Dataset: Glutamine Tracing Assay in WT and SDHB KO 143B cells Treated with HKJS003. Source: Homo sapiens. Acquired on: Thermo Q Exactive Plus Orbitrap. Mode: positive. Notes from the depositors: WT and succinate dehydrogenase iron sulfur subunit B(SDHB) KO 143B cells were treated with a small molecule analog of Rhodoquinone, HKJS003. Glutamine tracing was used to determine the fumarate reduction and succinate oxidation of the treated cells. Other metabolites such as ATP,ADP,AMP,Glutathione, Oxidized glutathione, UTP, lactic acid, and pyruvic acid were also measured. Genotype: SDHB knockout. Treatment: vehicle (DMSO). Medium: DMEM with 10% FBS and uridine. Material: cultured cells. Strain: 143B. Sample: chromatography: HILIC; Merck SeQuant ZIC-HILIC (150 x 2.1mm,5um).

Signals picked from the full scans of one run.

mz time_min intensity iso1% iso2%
88.022 4.37 1.8e5 - -
145.134 4.37 6.0e4 - -
236.073 4.37 3.8e4 - -
476.307 4.37 3.3e4 - -
132.166 4.37 3.3e4 - -
185.129 4.37 2.9e4 - -
122.085 4.37 2.5e4 - -
269.248 4.37 2.5e4 - -
134.027 4.39 3.0e5 - -
257.113 4.39 5.5e4 - -
200.237 4.39 4.4e4 - -
251.201 4.39 3.5e4 - -
459.326 4.39 3.0e4 - -
122.081 4.39 2.9e4 - -
244.098 4.42 4.5e5 - -
260.072 4.42 1.5e5 - -
140.038 4.42 6.7e4 - -
74.095 4.42 4.8e4 - -
121.088 4.42 3.3e4 - -
223.107 4.42 3.2e4 - -
260.160 4.42 2.6e4 - -
127.123 4.42 2.4e4 - -
72.045 4.44 4.9e4 - -
463.209 4.44 3.6e4 - -
168.102 4.44 3.0e4 - -
532.411 4.44 2.8e4 - -
373.247 4.47 1.3e5 - -
140.071 4.47 8.2e4 - -
219.134 4.47 5.9e4 - -
87.100 4.47 5.7e4 - -
176.038 4.47 4.8e4 - -
512.416 4.47 4.3e4 - -
258.108 4.47 4.0e4 - -
319.284 4.47 3.8e4 - -
206.154 4.47 3.2e4 - -
90.055 4.49 4.7e5 - -
220.143 4.49 1.4e5 - -
220.097 4.49 1.3e5 - -
220.084 4.49 7.5e4 - -
194.101 4.49 3.4e4 - -
